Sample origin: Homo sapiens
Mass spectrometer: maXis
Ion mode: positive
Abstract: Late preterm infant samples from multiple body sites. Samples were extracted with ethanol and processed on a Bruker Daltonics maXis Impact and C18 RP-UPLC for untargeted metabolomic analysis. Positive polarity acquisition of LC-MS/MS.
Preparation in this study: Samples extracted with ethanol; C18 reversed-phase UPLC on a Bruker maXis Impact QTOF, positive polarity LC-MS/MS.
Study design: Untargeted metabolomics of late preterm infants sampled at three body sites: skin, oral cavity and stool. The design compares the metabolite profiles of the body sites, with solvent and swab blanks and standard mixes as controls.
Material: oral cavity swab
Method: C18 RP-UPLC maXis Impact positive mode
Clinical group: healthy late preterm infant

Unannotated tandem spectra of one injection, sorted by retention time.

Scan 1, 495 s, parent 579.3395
152.9977:7 162.9815:7 180.9928:46 199.0037:10 216.9934:7 219.0086:9 235.0042:34 237.0567:8 244.9889:20 262.9999:100 264.0026:9 319.0636:14 375.1269:5 393.1369:6 449.2011:6

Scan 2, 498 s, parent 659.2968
85.1037:2 89.0601:2 125.0004:3 133.0886:3 169.0296:4 177.1172:3 231.0651:1 257.0771:1 363.1472:2 391.1760:1 503.3032:3 581.2501:2 582.2597:2 583.2473:2 601.3236:5 602.3258:2 639.3244:4 643.4644:4 656.4529:1 657.4637:22 659.2995:100

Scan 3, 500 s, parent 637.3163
147.1195:8 239.0497:5 325.2043:15 337.0298:24 337.1101:12 393.0933:36 394.0966:7 469.1238:4 525.1896:32 526.1934:9 581.2523:100 582.2562:29 583.2594:6 637.3162:40

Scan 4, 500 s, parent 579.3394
152.9978:7 162.9806:9 180.9922:52 199.0044:10 216.9924:9 219.0086:10 235.0046:42 236.0087:4 237.0548:12 244.9893:20 262.9997:100 264.0045:6 291.0653:6 293.1212:5 319.0645:13 357.2668:17 375.1277:7 393.1388:4 437.2331:22 449.2013:7 576.3997:5 577.3933:37

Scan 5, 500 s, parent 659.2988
89.0612:8 105.0376:3 125.0013:5 133.0877:8 143.0121:3 149.0621:4 169.0283:4 177.1147:3 229.2211:3 363.1441:3 503.3037:7 601.3271:3 639.3200:3 643.4655:9 656.4197:3 657.3762:5 657.4671:28 659.2983:100

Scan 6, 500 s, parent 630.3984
85.1021:2 125.0022:6 133.0887:7 169.0269:6 323.0963:6 325.2031:9 367.1208:10 401.2930:8 411.1465:3 427.3131:3 445.3138:9 455.1707:4 489.3484:7 490.3527:3 507.2697:3 533.3745:3 543.2307:4 587.2596:3 603.4250:3 621.4237:3 627.4231:5 630.3936:100

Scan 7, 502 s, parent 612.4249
85.1016:1 117.0932:3 125.0017:2 157.1055:1 175.1370:2 177.1152:1 180.9915:2 269.1430:1 283.2682:1 284.2708:1 389.2589:2 401.2958:1 402.2875:1 445.3190:1 446.3252:1 447.3148:1 489.3579:1 608.8846:7 609.3864:7 609.8922:3 610.4150:1 612.4250:100

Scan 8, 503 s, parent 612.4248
117.0928:3 125.0003:1 133.0893:1 175.1358:2 177.1165:1 186.1253:1 209.0611:2 265.1256:2 283.2689:2 313.2051:1 315.0994:2 389.2596:2 401.2981:1 417.2417:1 445.3193:1 447.2986:2 608.8820:5 609.3835:8 609.8822:2 609.9177:2 610.3547:1 612.4244:100

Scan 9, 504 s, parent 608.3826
85.1022:4 89.0610:5 117.0928:11 125.0024:8 133.0889:4 169.0298:5 175.1346:6 265.1237:4 283.2682:6 323.0922:6 367.1180:9 401.2943:6 411.1458:6 445.3212:9 447.2984:4 455.1745:7 489.3473:9 533.3706:6 577.4021:4 605.4186:4 605.4533:4 608.3817:100

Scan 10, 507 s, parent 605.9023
85.1023:4 89.0611:5 125.0025:7 133.0883:6 323.0922:4 365.1417:9 367.1201:8 401.2967:5 411.1478:6 445.3218:9 455.1721:6 489.3463:9 499.2038:4 515.3628:5 533.3754:10 603.4529:100

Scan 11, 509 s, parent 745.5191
125.0020:1 133.0867:4 141.1663:1 169.0278:1 177.1171:1 187.0400:1 229.2215:1 273.2456:1 309.2832:2 310.2872:2 327.1966:1 365.1382:1 445.2477:1 591.3664:1 731.5220:4 732.5206:2 742.5085:1 742.7549:1 743.1317:1 743.4354:2 743.5419:2 745.5195:100

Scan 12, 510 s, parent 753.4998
133.0880:1 323.0905:3 337.1092:1 357.2657:1 367.1206:8 383.2817:3 401.2924:3 411.1451:2 427.3086:1 445.2548:1 445.3181:11 446.3197:3 463.2453:1 489.3477:4 490.3418:1 507.2803:2 525.2889:1 551.3056:1 751.4549:3 751.5224:5 751.9604:2 753.5005:100

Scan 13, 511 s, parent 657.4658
85.1035:1 89.0627:1 133.0869:1 134.0912:1 169.0290:1 177.1162:1 309.2818:1 310.2881:2 311.2898:1 337.1169:1 338.1134:1 339.1132:1 340.1180:1 611.4147:1 643.4632:1 653.9141:1 654.4312:1 655.3713:1 655.4385:1 657.4645:100

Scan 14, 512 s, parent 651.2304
309.2843:20 337.1100:100 338.1130:20

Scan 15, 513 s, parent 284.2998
83.0876:3 88.0782:10 102.0936:5 284.2996:100

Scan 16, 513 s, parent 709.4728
279.0651:2 295.2336:1 323.0907:13 324.0999:1 337.1086:2 339.2545:3 357.2671:3 365.1417:24 366.1440:6 367.1161:4 383.2831:2 393.2046:1 401.2925:15 402.2979:4 445.3210:5 446.3231:1 463.2483:3 481.2615:3 707.4240:5 707.4929:5 707.9282:3 709.4736:100

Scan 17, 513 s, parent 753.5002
133.0888:1 323.0950:6 324.0968:1 339.2546:1 357.2678:2 367.1184:8 383.2832:1 401.2932:7 402.2987:1 411.1443:1 427.3095:1 445.2639:1 445.3238:7 446.3231:2 463.2508:1 481.2605:1 507.2783:2 525.2849:1 733.5157:1 751.5252:3 751.9642:1 753.4990:100

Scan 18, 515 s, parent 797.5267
133.0868:1 279.0634:1 323.0899:4 339.2565:1 357.2677:2 367.1186:6 368.1236:1 383.2842:1 384.2896:1 401.2910:4 402.3002:1 411.1448:2 427.3131:1 445.3210:8 446.3287:2 463.2466:1 481.2555:1 489.3451:2 507.2767:2 551.3008:1 795.5555:2 797.5273:100

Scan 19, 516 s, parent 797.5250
279.0657:1 323.0929:5 339.2546:2 357.2630:1 367.1179:5 368.1292:1 383.2814:1 401.2935:4 402.2992:1 411.1423:1 427.3073:1 445.3214:6 446.3175:2 463.2509:1 481.2591:1 489.3432:2 490.3482:1 507.2779:2 525.2798:1 551.3058:1 795.5570:2 797.5266:100

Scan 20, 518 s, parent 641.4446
117.0920:3 133.0873:1 157.1053:1 175.1339:1 186.1275:1 233.1789:1 313.2055:1 325.2026:7 326.2052:2 331.2100:1 337.1105:5 338.1117:2 389.2560:2 415.2583:1 447.3000:2 505.3426:1 563.3842:1 621.4240:1 637.9048:1 638.4059:1 639.4503:1 641.4451:100

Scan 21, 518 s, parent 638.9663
117.0923:35 157.1069:15 157.1228:10 175.1346:38 233.1774:19 313.2052:10 325.2029:100 326.2071:14 331.2133:18 337.1104:72 338.1131:11 371.2444:10 389.2593:26 447.3009:23 448.3023:7 505.3437:16 506.3429:8 563.3835:19 621.4292:12 635.4351:25 636.4285:14 637.4025:31

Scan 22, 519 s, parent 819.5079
85.1031:1 89.0605:1 99.1172:1 124.9994:1 133.0885:2 141.1647:2 169.0291:1 177.1111:1 184.0773:1 185.1930:1 257.0822:1 273.2442:1 415.2491:1 459.2765:1 503.3072:1 817.4998:1 817.5701:1 819.5089:100

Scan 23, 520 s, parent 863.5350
125.0023:1 133.0880:2 141.1657:1 169.0287:1 185.1938:1 213.0524:1 229.2204:1 273.2454:1 459.2799:1 503.3072:1 551.3273:4 552.3300:1 861.5912:1 863.5352:100

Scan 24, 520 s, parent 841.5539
184.0769:1 323.0918:5 337.1066:1 339.2538:1 357.2650:1 367.1183:5 383.2815:1 401.2925:3 402.2952:1 411.1387:1 445.3188:6 446.3259:1 481.2595:1 489.3473:3 490.3546:1 507.2769:2 551.3087:1 821.5740:1 839.5397:1 839.5787:2 839.6230:1 841.5529:100

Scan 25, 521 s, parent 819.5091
85.1026:1 125.0020:1 133.0872:1 141.1642:1 169.0289:1 177.1148:1 184.0759:1 185.1952:1 319.1150:1 415.2562:1 459.2754:1 503.3116:1 816.5008:1 817.5754:1 819.5087:100

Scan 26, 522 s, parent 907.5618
83.0886:1 89.0595:1 125.0018:1 133.0881:1 141.1662:2 169.0265:1 177.1110:1 185.1928:1 213.0578:1 221.1405:1 229.2188:1 273.2471:1 337.1087:1 503.3088:1 547.3300:1 635.3832:1 775.4694:1 903.5840:1 904.5770:1 905.5314:1 905.6259:2 907.5620:100

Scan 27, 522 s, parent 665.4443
146.9841:4 235.0365:2 279.0655:5 295.2283:3 313.2389:4 323.0927:3 325.2062:5 337.1057:2 357.2671:15 358.2702:2 365.1395:9 366.1414:3 375.1953:2 393.2088:3 401.2933:5 419.2182:3 437.2312:6 577.3882:2 662.4952:2 663.3940:3 663.4749:8 665.4455:100

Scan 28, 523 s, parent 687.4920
85.1020:10 89.0625:7 125.0004:10 133.0871:12 141.1660:8 169.0282:11 177.1164:8 185.1927:6 229.2181:9 231.0648:10 351.0769:5 371.2256:6 415.2490:9 459.2840:7 547.3256:5 640.4397:6 684.4076:7 684.4539:10 685.4165:16 685.4919:31 685.7807:6 687.4999:100

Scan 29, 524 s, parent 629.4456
97.0653:12 99.0807:7 115.0768:100 117.0893:10 125.0017:9 173.1193:7 175.1362:7 311.1881:19 325.2056:14 329.1954:10 369.2314:9 387.2396:20 389.2587:8 445.2809:15 503.3246:14 561.3707:10 563.3798:7 619.4052:7 626.3797:19 626.8758:12 626.9199:7 627.4480:17

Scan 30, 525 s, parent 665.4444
133.0867:3 136.0631:3 146.9835:3 279.0624:6 295.2278:5 313.2387:7 323.0930:4 325.2031:6 326.2059:3 337.1088:3 357.2677:19 358.2701:4 365.1399:10 366.1436:2 393.2090:5 401.2935:4 419.2147:3 437.2343:6 577.3900:2 662.5021:2 663.4752:8 665.4459:100

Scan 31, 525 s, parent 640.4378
85.1046:2 115.0767:7 133.0863:5 169.0260:2 175.1365:2 177.1150:2 231.0665:3 323.0926:2 325.2036:35 326.2071:6 337.1093:25 338.1126:5 387.2403:3 621.4290:3 637.4006:14 637.8987:8 638.4059:4 640.4373:100

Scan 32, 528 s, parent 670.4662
117.0917:2 157.1057:1 175.1359:2 186.1260:2 233.1781:1 291.2188:1 313.2024:1 325.2046:3 326.2052:1 331.2109:1 365.1411:3 366.1457:2 389.2573:1 447.3024:2 505.3377:1 563.3782:1 621.4249:1 667.4564:4 667.5178:2 668.4420:1 668.5164:1 670.4667:100

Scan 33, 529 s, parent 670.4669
81.0303:1 99.0820:1 117.0917:3 157.1229:1 175.1371:2 186.1279:1 233.1774:1 291.2258:1 313.2061:1 325.2034:1 331.2138:1 365.1415:3 366.1495:1 389.2578:1 447.3006:2 505.3425:1 563.3809:2 621.4232:2 667.4506:2 667.5268:2 668.4553:1 670.4664:100

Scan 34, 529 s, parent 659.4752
87.0443:13 115.0769:19 117.0923:100 157.1053:32 157.1233:25 175.1367:85 186.1267:16 233.1776:30 291.2213:14 313.2020:34 331.2128:25 371.2439:18 389.2576:60 390.2582:15 447.2999:75 448.3064:21 505.3415:49 561.3711:14 563.3824:50 621.4298:36 622.4330:16 657.4950:13

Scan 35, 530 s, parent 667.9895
117.0923:28 157.1049:11 157.1258:5 175.1364:18 186.1276:12 233.1783:11 279.0653:6 313.2401:10 325.2028:17 357.2649:18 358.2721:5 365.1434:17 371.2486:5 389.2563:16 393.2052:6 447.2988:14 505.3420:9 563.3851:11 621.4273:8 622.4268:5 665.4459:100 666.4531:36

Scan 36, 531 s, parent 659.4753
87.0455:19 99.0817:24 108.0881:22 115.0767:33 117.0922:100 157.1057:27 157.1228:21 175.1346:84 186.1259:21 233.1781:42 255.1605:20 313.2025:38 331.2168:35 371.2435:17 389.2573:56 447.2982:64 448.3015:17 505.3424:55 563.3834:50 564.3848:16 621.4272:48 622.4312:19

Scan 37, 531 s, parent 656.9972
87.0454:16 108.0873:17 115.0769:33 117.0924:100 157.1054:14 157.1262:24 175.1348:68 186.1269:17 233.1776:28 313.2027:26 331.2148:29 337.1073:15 371.2451:15 389.2565:65 447.2978:61 448.3018:26 487.3306:13 505.3413:53 563.3870:55 564.3857:18 621.4265:33 655.4916:15

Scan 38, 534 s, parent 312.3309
88.0766:5 105.0344:45 149.0617:100 312.3311:70

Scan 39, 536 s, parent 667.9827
115.0765:33 117.0925:7 156.0967:6 173.1205:7 185.1175:5 279.0601:6 313.2383:13 325.2044:21 357.2666:19 358.2674:6 365.1417:29 366.1460:11 387.2392:6 393.2045:7 445.2823:7 447.2950:9 503.3254:7 505.3448:6 619.4046:6 621.4250:8 665.4454:100 666.4496:38

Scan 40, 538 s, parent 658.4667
97.0660:16 115.0770:95 116.0802:8 117.0914:9 133.0863:8 156.0991:11 173.1185:16 175.1354:12 311.1853:23 329.1941:12 337.1100:10 387.2385:24 388.2434:13 389.2557:13 445.2834:22 447.2995:8 503.3221:10 505.3419:9 561.3698:9 655.4402:100 655.9406:64 656.4490:38

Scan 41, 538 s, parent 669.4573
115.0767:4 156.0967:2 175.1337:1 197.0077:1 313.2031:1 325.2035:12 326.2075:2 337.1102:1 358.2672:1 365.1401:14 366.1408:4 387.2411:2 445.2789:2 563.3781:2 665.4439:2 666.4446:13 666.7546:4 667.0903:1 667.4354:4 667.7566:1 667.9386:1 669.4572:100

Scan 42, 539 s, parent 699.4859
99.0816:1 115.0760:1 117.0922:4 133.0884:1 157.1062:2 157.1240:1 175.1321:2 233.1754:1 311.2977:1 313.2011:1 331.2147:1 337.1097:1 371.2486:1 389.2577:2 447.2971:3 505.3401:1 563.3823:1 621.4264:1 679.4656:2 696.4493:1 697.4830:1 699.4866:100

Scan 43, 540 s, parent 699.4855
99.0811:1 117.0925:3 157.1070:1 175.1351:2 176.1388:1 186.1265:1 233.1771:2 313.2002:1 331.2113:1 371.2423:1 389.2574:2 390.2592:1 447.2965:2 448.3028:1 505.3444:2 563.3856:2 621.4256:2 622.4282:1 679.4662:2 680.4747:1 697.4921:1 699.4871:100

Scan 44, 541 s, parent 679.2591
108.0876:5 117.0916:6 157.1247:4 175.1351:5 337.1086:47 338.1120:9 365.1404:100 366.1440:20

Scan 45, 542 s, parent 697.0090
99.0812:21 115.0766:18 117.0922:100 157.1051:38 157.1223:25 175.1349:74 186.1263:36 215.1482:22 233.1776:60 313.2018:22 331.2117:20 371.2444:15 389.2555:54 390.2601:19 447.2982:67 448.3011:21 505.3391:62 506.3485:16 563.3810:53 564.3912:16 621.4244:44 679.4676:42

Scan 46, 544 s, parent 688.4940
99.0816:22 115.0763:34 117.0922:100 157.1066:30 157.1243:31 175.1340:68 186.1265:23 233.1764:39 313.2018:28 331.2130:24 371.2442:14 389.2556:71 390.2589:17 447.2975:77 448.3012:18 505.3393:60 506.3469:16 563.3828:43 621.4229:48 622.4295:15 679.4697:38 680.4732:13

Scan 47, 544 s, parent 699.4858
115.0751:1 117.0929:3 157.1059:1 175.1351:2 186.1279:2 233.1770:1 255.1601:1 313.2048:1 331.2122:1 371.2417:1 389.2582:3 390.2605:1 447.2955:4 448.3018:1 505.3390:2 563.3830:2 564.3867:1 621.4250:2 622.4273:1 679.4675:1 680.4683:1 699.4859:100

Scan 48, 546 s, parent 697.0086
99.0810:25 115.0766:72 117.0916:100 157.1076:33 175.1356:58 186.1275:36 215.1499:19 233.1779:40 331.2118:30 337.1064:18 371.2427:26 387.2380:29 389.2559:57 445.2871:22 447.2966:70 448.3014:18 505.3398:63 563.3848:52 621.4246:40 622.4313:23 679.4657:32 694.4569:18

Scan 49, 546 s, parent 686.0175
99.0798:18 115.0764:100 117.0918:61 157.1063:13 157.1246:15 175.1354:44 186.1275:12 233.1772:19 311.1875:15 313.2025:15 329.1978:16 331.2137:12 387.2410:29 389.2544:34 445.2818:23 447.2967:45 503.3281:14 505.3394:32 561.3689:12 563.3820:31 621.4227:24 679.4727:25

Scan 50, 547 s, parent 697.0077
99.0807:27 115.0769:100 117.0917:50 157.1020:17 157.1238:29 175.1342:43 185.1192:29 186.1257:22 233.1778:28 311.1872:19 313.1981:25 337.1111:17 387.2395:23 389.2549:41 445.2810:24 447.3016:53 503.3252:20 505.3374:46 563.3812:47 621.4232:34 679.4708:33 695.4703:19

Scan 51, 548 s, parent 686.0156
97.0647:10 115.0760:100 117.0903:20 157.1247:21 173.1190:18 175.1333:17 311.1842:17 329.1962:14 387.2404:27 389.2539:14 445.2812:30 446.2844:13 447.2992:18 485.3116:10 503.3243:19 505.3380:17 561.3683:15 563.3834:11 619.4101:13 621.4244:14 679.4649:11 684.4595:28

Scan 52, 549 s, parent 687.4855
81.0312:12 115.0760:100 117.0923:24 156.0973:11 157.1249:13 173.1196:13 175.1339:13 231.1591:10 233.1786:11 311.1839:16 387.2410:24 389.2543:12 445.2820:21 447.2957:18 503.3262:15 561.3684:11 563.3879:11 684.4627:62 684.9648:49 685.3257:11 685.4630:31 685.9659:11

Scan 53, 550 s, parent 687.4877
115.0765:19 117.0913:7 157.1241:4 311.1888:5 387.2421:8 445.2842:4 684.4619:100 684.9619:70 685.3257:6 685.4622:39 685.9659:13

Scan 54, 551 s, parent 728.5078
99.0804:1 117.0925:4 157.1062:2 175.1350:4 186.1270:2 233.1742:3 313.2031:2 331.2232:2 337.1036:1 389.2542:3 447.2977:4 505.3374:2 563.3813:2 621.4182:2 679.4617:3 724.9775:8 725.4985:15 725.8387:11 725.9798:3 726.1784:10 726.5103:4 728.5076:100

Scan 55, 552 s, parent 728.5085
117.0920:3 157.1202:1 175.1340:3 186.1259:2 215.1497:1 233.1767:1 313.2049:1 331.2126:1 389.2540:3 447.2982:3 505.3407:2 506.3433:1 563.3796:2 621.4227:2 679.4719:1 724.9752:3 725.4982:7 725.8416:6 725.9814:2 726.1720:4 726.5065:2 728.5068:100

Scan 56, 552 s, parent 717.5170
99.0817:16 115.0760:28 117.0923:100 157.1060:33 157.1239:30 175.1352:89 186.1260:30 233.1765:37 255.1595:18 291.2187:18 313.1997:27 331.2149:35 371.2460:17 389.2557:75 447.2982:77 448.2981:18 505.3405:63 506.3427:20 563.3813:53 621.4222:42 622.4308:21 679.4705:41

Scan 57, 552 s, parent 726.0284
99.0807:15 115.0766:15 117.0920:60 157.1059:25 157.1232:17 175.1339:43 186.1268:24 233.1767:33 313.2024:22 331.2104:13 371.2449:11 389.2542:48 447.2987:39 448.3008:13 505.3391:46 506.3448:12 563.3808:37 621.4206:25 622.4264:14 679.4677:28 723.4843:40 724.4754:100

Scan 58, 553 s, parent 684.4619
87.0443:4 115.0749:2 117.0925:2 175.1350:2 203.1289:2 337.1092:5 338.1106:3 339.1122:2 365.1396:5 366.1437:7 367.1459:5 389.2565:1 447.2946:2 661.4623:3 661.9609:2 662.4733:2 679.4634:2 680.9515:9 681.4556:4 681.9587:2 682.4810:1 684.4608:100

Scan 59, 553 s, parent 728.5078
99.0824:1 117.0920:3 157.1051:1 175.1345:2 186.1261:1 215.1484:1 233.1768:1 313.2050:1 331.2131:1 389.2547:3 447.2986:3 448.3019:1 505.3416:3 563.3807:2 621.4244:2 679.4661:2 724.9744:2 725.4980:3 725.8425:3 726.1764:3 726.5110:1 728.5073:100

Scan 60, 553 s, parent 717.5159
99.0808:22 115.0770:26 117.0920:100 157.1062:22 157.1241:25 175.1343:85 186.1259:32 233.1768:48 313.2025:26 331.2144:31 371.2438:18 389.2562:79 390.2603:15 447.2977:72 448.3033:16 505.3395:73 506.3458:15 563.3815:55 564.3825:19 621.4232:45 622.4276:22 679.4702:35
